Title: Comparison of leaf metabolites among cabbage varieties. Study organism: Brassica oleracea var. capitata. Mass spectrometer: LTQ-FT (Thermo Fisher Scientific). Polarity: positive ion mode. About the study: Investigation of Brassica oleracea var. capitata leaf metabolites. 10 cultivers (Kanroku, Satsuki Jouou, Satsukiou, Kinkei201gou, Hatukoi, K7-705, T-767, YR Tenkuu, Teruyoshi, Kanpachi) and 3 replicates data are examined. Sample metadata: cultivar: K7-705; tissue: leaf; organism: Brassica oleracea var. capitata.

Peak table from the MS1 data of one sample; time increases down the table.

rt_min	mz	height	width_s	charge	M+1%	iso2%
43.29	704.512	1.1e4	18	-	-	-
43.29	725.439	1.1e4	26	-	-	-
43.32	266.232	3.1e4	9	-	-	-
43.32	714.515	2.0e4	42	-	-	-
43.32	835.520	1.9e4	31	-	-	-
43.32	376.021	1.9e4	11	-	-	-
43.32	673.481	1.3e4	72	-	-	-
43.32	857.519	1.1e4	15	-	-	-
43.35	836.538	2.9e4	191	-	-	-
43.35	308.001	2.8e4	13	-	-	-
43.35	672.468	1.3e4	77	-	-	-
43.35	828.576	1.1e4	29	-	-	-
43.35	810.956	8.6e3	30	-	-	-
43.35	239.212	7.8e3	13	-	-	-
43.38	685.466	2.1e4	40	-	-	-
43.38	1218.777	1.8e4	76	-	-	-
43.38	758.570	1.4e4	88	-	-	-
43.38	610.212	8.6e3	16	-	-	-
43.38	783.573	7.7e3	15	-	-	-
43.41	377.032	1.6e4	59	-	-	-
43.41	609.238	1.2e4	110	-	-	-
43.41	377.047	1.2e4	22	-	-	-
43.41	687.526	8.3e3	26	-	-	-
43.44	266.232	3.6e4	37	-	-	-
43.44	1317.755	1.5e4	39	-	-	-
43.44	378.018	1.5e4	24	-	-	-
43.44	379.044	1.2e4	24	-	-	-
43.44	702.523	1.1e4	57	-	-	-
43.44	378.049	1.0e4	48	-	-	-
43.47	683.466	1.9e4	24	-	-	-
43.47	688.489	1.4e4	31	-	-	-
43.47	1146.755	1.2e4	31	-	-	-
43.47	1062.505	1.1e4	13	-	-	-
43.47	629.193	9.6e3	20	-	-	-
43.47	834.483	8.9e3	39	-	-	-
43.50	376.021	1.7e4	13	-	-	-
43.53	686.454	1.6e4	206	-	-	-
43.53	1369.954	1.1e4	29	-	-	-
43.56	689.503	2.0e4	44	-	-	-
43.56	345.282	1.4e4	28	-	-	-
43.59	713.503	2.4e4	64	-	-	-
43.59	709.448	2.1e4	151	-	-	-
43.59	253.086	1.9e4	29	-	-	-
43.59	1153.157	1.3e4	11	-	-	-
43.59	727.454	8.2e3	15	-	-	-
43.62	493.117	2.1e4	118	-	-	-
43.62	811.402	2.1e4	46	-	-	-
43.62	1118.764	1.8e4	219	-	-	-
43.62	709.467	1.3e4	24	-	-	-
43.66	308.000	2.6e4	9	-	-	-
43.66	1495.689	1.6e4	70	-	-	-
43.66	711.512	1.5e4	28	1	50	-
43.66	612.208	1.2e4	33	-	-	-
43.66	686.512	9.8e3	66	-	-	-
43.66	338.341	8.0e3	15	-	-	-
43.69	700.500	1.5e4	124	-	-	-
43.69	641.271	1.5e4	33	-	-	-
43.69	626.279	7.9e3	18	-	-	-
43.72	377.047	1.3e4	18	-	-	-
43.72	728.486	1.0e4	31	-	-	-
43.72	556.173	1.0e4	44	-	-	-
43.75	810.939	1.4e4	87	-	-	-
43.75	835.493	9.6e3	33	-	-	-
43.75	762.531	8.5e3	31	-	-	-
43.78	308.000	3.2e4	17	-	-	-
43.78	389.112	1.0e4	38	-	-	-
43.81	380.037	2.6e4	26	-	-	-
43.81	711.483	1.8e4	53	-	-	-
43.81	249.206	1.6e4	24	-	-	-
43.81	1319.769	1.5e4	55	1	84	-
43.81	537.149	1.1e4	38	-	-	-
43.81	1152.649	8.4e3	9	-	-	-
43.84	575.503	3.8e4	374	-	-	-
43.84	699.496	3.2e4	271	-	-	-
43.84	1102.775	9.0e3	18	-	-	-
43.87	685.451	4.5e4	544	-	-	-
43.87	707.432	2.0e4	73	-	-	-
43.87	811.903	1.2e4	22	-	-	-
43.87	746.507	1.1e4	51	-	-	-
43.87	708.485	1.1e4	17	-	-	-
43.87	1318.756	9.7e3	9	-	-	-
43.87	540.595	8.6e3	24	3	89	-
43.90	710.470	1.6e4	7	-	-	-
43.90	717.526	9.3e3	24	-	-	-
43.90	954.561	9.1e3	33	-	-	-
43.90	311.995	8.9e3	50	-	-	-
43.93	379.034	1.7e4	64	-	-	-
43.96	378.018	1.5e4	17	-	-	-
43.96	707.494	1.1e4	46	-	-	-
43.96	803.563	8.6e3	31	-	-	-
43.96	810.956	7.8e3	29	-	-	-
43.99	685.496	3.4e4	496	-	-	-
43.99	480.157	2.0e4	44	-	-	-
43.99	610.296	1.2e4	31	-	-	-
43.99	710.500	9.7e3	17	-	-	-
43.99	632.401	9.6e3	53	-	-	-
44.02	327.271	2.1e4	15	-	-	-
44.02	697.481	1.6e4	140	-	-	-
44.05	728.523	5.4e4	584	-	-	-
44.05	266.232	2.8e4	7	-	-	-
44.05	235.186	1.3e4	35	-	-	-
44.05	702.480	1.1e4	9	-	-	-
44.08	775.537	2.6e4	48	1	54	-
44.08	487.297	9.1e3	24	-	-	-
44.08	938.593	9.0e3	26	-	-	-
44.12	712.488	2.0e4	26	-	-	-
44.12	1395.972	1.2e4	25	-	-	-
44.15	223.598	1.1e4	24	-	-	-
44.15	684.468	9.3e3	29	-	-	-
44.18	308.000	3.1e4	20	-	-	-
44.18	671.465	3.0e4	349	-	-	-
44.18	714.443	2.6e4	9	-	-	-
44.18	718.548	1.6e4	22	-	-	-
44.18	1134.746	1.2e4	33	-	-	-
44.21	382.029	3.5e4	204	-	-	-
44.21	633.377	1.4e4	22	-	-	-
44.21	198.185	1.2e4	24	-	-	-
44.21	731.463	1.2e4	25	-	-	-
44.21	1125.608	1.2e4	24	-	-	-
44.21	1393.952	8.8e3	14	-	-	-
44.24	955.620	4.0e4	71	-	-	-
44.24	685.508	2.1e4	413	-	-	-
44.24	937.590	1.6e4	49	-	-	-
44.24	1153.157	1.5e4	18	-	-	-
44.27	713.513	3.4e4	321	-	-	-
44.27	249.206	1.9e4	11	-	-	-
44.27	709.455	1.4e4	26	-	-	-
44.27	810.455	9.6e3	26	-	-	-
44.27	629.193	9.3e3	7	-	-	-
44.27	739.420	8.7e3	29	-	-	-
44.30	614.486	2.6e4	44	-	-	-
44.30	709.496	1.8e4	25	-	-	-
44.30	378.018	1.7e4	20	-	-	-
44.33	266.232	3.1e4	20	-	-	-
44.33	327.271	1.9e4	14	-	-	-
44.33	641.382	1.2e4	22	-	-	-
44.33	725.513	1.2e4	108	-	-	-
44.33	1370.956	1.0e4	14	1	125	-
44.36	380.037	2.7e4	11	-	-	-
44.36	236.182	2.0e4	11	-	-	-
44.36	1320.778	1.3e4	31	-	-	-
44.36	1120.656	9.2e3	55	-	-	-
44.39	686.455	1.4e4	53	-	-	-
44.39	702.473	1.3e4	38	-	-	-
44.39	540.622	8.8e3	37	3	66	-
44.42	703.510	4.9e4	465	-	-	-
44.42	249.206	1.7e4	9	-	-	-
44.42	828.577	1.4e4	18	-	-	-
44.42	223.595	1.4e4	29	-	-	-
44.42	612.208	1.2e4	40	-	-	-
44.42	716.538	1.1e4	20	-	-	-
44.45	852.562	1.6e4	22	-	-	-
44.45	803.563	1.4e4	15	-	-	-
44.45	702.523	1.1e4	16	-	-	-
44.45	1124.537	9.9e3	18	-	-	-
44.45	1296.774	9.3e3	13	-	-	-
44.45	834.502	8.5e3	16	-	-	-
44.48	468.441	3.2e4	9	-	-	-
44.48	266.232	3.1e4	9	-	-	-
44.48	694.453	1.5e4	65	-	-	-
44.48	712.489	1.4e4	22	-	-	-
44.48	1315.741	1.3e4	22	-	-	-
44.48	379.047	7.7e3	13	-	-	-
44.51	327.271	1.7e4	15	-	-	-
44.51	696.469	1.4e4	51	-	-	-
44.51	686.513	9.8e3	40	-	-	-
44.54	688.500	5.1e4	438	-	-	-
44.54	727.511	3.9e4	270	-	-	-
44.54	729.527	3.4e4	142	-	-	-
44.54	1101.633	1.8e4	69	-	-	-
44.54	555.175	1.8e4	51	-	-	-
44.54	541.616	1.4e4	22	-	-	-
44.54	711.472	9.0e3	18	-	-	-
44.57	631.397	2.2e4	100	-	-	-
44.57	686.499	1.7e4	71	-	-	-
44.57	955.561	8.9e3	22	-	-	-
44.57	618.384	8.8e3	49	-	-	-
44.60	704.523	5.0e4	636	-	-	-
44.60	378.050	1.1e4	24	-	-	-
44.60	721.444	8.2e3	11	-	-	-
44.63	376.021	1.9e4	18	-	-	-
44.63	716.585	8.7e3	33	-	-	-
44.66	463.131	2.5e4	206	-	-	-
44.66	1114.846	1.3e4	15	-	-	-
44.66	709.511	1.3e4	129	-	-	-
44.69	266.232	3.1e4	15	-	-	-
44.69	1124.723	2.5e4	80	-	-	-
44.69	1146.754	1.8e4	60	-	-	-
44.69	1318.759	1.4e4	44	-	-	-
44.69	379.028	1.3e4	35	-	-	-
44.69	714.504	1.1e4	15	-	-	-
44.69	748.522	1.1e4	22	-	-	-
44.69	717.527	1.0e4	16	-	-	-
44.69	835.495	9.7e3	16	-	-	-
44.69	710.471	8.4e3	20	-	-	-
44.72	707.434	1.9e4	120	1	36	-
44.72	687.466	1.3e4	93	-	-	-
44.75	327.271	2.1e4	9	-	-	-
44.75	810.939	1.1e4	45	-	-	-
44.75	1371.967	9.3e3	13	-	-	-
